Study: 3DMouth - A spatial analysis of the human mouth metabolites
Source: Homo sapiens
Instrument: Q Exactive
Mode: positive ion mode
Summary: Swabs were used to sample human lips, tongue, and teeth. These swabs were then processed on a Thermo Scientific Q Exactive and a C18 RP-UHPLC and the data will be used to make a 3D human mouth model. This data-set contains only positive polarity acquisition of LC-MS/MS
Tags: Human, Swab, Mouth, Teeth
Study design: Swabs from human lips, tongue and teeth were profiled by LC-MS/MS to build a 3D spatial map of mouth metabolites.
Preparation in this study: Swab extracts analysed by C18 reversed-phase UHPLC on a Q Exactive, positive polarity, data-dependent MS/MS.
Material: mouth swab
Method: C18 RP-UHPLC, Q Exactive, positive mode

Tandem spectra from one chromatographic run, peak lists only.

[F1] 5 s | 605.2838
**W (0-10%)** 391.3286, 89.9147, 76.0610
**M (10-40%)** 217.1103, 173.0835, 111.0454
**S (40-100%)** 155.0701

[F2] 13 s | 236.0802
**W (0-10%)** 219.9335, 217.1087, 214.9269, 214.0893, 214.0705, 193.1001, 186.9385, 185.9297, 181.0397, 173.0833, 159.0687, 129.0557, 111.0456, 101.0607, 90.9776, 89.0607, 87.0452, 84.9610, 83.0502
**M (10-40%)** 236.0804, 231.9329, 203.9414, 201.9257, 183.9119, 169.9330, 163.0302, 155.0723
**S (40-100%)** 213.9225

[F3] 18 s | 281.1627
**W (0-10%)** 277.8978, 268.8926, 258.9376, 250.9384, 240.9296, 237.0867, 232.9277, 221.0443, 219.0763, 212.8519, 203.0341, 193.0964, 190.9624, 172.9523, 160.0282, 159.1205, 150.0771, 115.0950, 114.8933, 112.8960, 107.0706, 89.0601, 84.9602, 84.0812
**M (10-40%)** 246.1889, 158.1174
**S (40-100%)** 245.1856, 114.0915

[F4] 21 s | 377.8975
**W (0-10%)** 356.8296, 354.8847, 353.9301, 345.8613, 336.8705, 332.8074, 274.9225, 207.9204, 190.9647, 169.0358, 112.8970, 102.9719, 84.9608
**M (10-40%)** 330.8652, 290.8698, 172.9539
**S (40-100%)** 326.8857, 308.8756

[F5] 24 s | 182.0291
**W (0-10%)** 176.9455, 175.0081, 172.9522, 165.0658, 165.0540, 161.0093, 159.9690, 158.0167, 156.9974, 155.9743, 154.9814, 147.0438, 141.9586, 137.0793, 131.9538, 123.0442, 119.0493, 100.1125, 90.9482, 80.9456
**M (10-40%)** 160.0135, 144.9974, 136.0756, 131.9741, 130.9819, 116.9664, 113.9639
**S (40-100%)** 159.0130

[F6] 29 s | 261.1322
**W (0-10%)** 255.9232, 244.0967, 237.9119, 229.0699, 217.1096, 174.0865, 158.1198, 129.0560, 127.0769, 116.0542, 115.1007, 113.0602, 113.0360, 101.0609, 100.0769, 89.0613, 87.0455, 85.0295, 84.9610
**M (10-40%)** 173.0809, 156.0734, 149.0254, 114.0916, 111.0444, 83.0505
**S (40-100%)** 261.1360, 155.0702, 132.1019

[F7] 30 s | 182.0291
**W (0-10%)** 177.9561, 175.0081, 165.0658, 161.0087, 158.9770, 158.0165, 156.9973, 155.9741, 140.0708, 139.0867, 136.0758, 132.9592, 123.0918, 123.0442, 122.0601, 100.1124, 96.0812, 90.9480, 83.0862
**M (10-40%)** 160.0134, 159.9688, 144.9974, 141.9585, 130.9818, 116.9663
**S (40-100%)** 159.0130, 131.9742, 113.9639

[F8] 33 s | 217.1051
**W (0-10%)** 200.0428, 199.0967, 194.9431, 190.9644, 174.0844, 172.9523, 156.0733, 129.0546, 127.0755, 114.0917, 112.0477, 101.1157, 101.0600, 100.1126, 89.0602, 89.0228, 87.0436, 85.0652, 83.0851, 83.0487
**M (10-40%)** 173.0807, 155.0701, 111.0443
**S (40-100%)** 217.1047

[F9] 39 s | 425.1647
**W (0-10%)** 231.0637, 218.0733, 214.0619, 200.0450
**M (10-40%)** 232.0883, 217.0730
**S (40-100%)** 231.0850

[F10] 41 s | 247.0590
**W (0-10%)** 238.9205, 237.9096, 231.0908, 230.0961, 230.0741, 229.1018, 225.0443, 224.9650, 224.9311, 210.9233, 204.0798, 192.0792, 173.0823, 159.1230, 158.1198, 142.0406, 129.0560, 124.0885, 118.0867, 116.0972, 111.0450, 100.0769, 90.9631, 84.9608
**M (10-40%)** 215.0888, 115.0949, 114.0915
**S (40-100%)** 247.0589

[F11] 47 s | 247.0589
**W (0-10%)** 237.9113, 230.0967, 224.9304, 219.1014, 217.1109, 215.0919, 210.9228, 203.0244, 192.9133, 182.0183, 181.0195, 173.0825, 161.9624, 161.0834, 159.1210, 158.1190, 155.0713, 133.0776, 132.0450, 129.0557, 124.0888, 118.0876, 111.0448, 90.9486, 84.9608
**M (10-40%)** 115.0949, 114.0929
**S (40-100%)** 247.0589

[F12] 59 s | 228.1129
**W (0-10%)** 220.9086, 213.0666, 187.0873, 178.9521, 174.9010, 169.0501, 129.0562, 123.0325, 111.0454, 103.0404, 102.9710, 100.0584, 99.0458, 97.8720, 87.0451, 84.9565
**M (10-40%)** 210.9247, 200.0457, 192.9137, 188.0820, 125.0249, 84.9612
**S (40-100%)** 214.0586, 208.9587
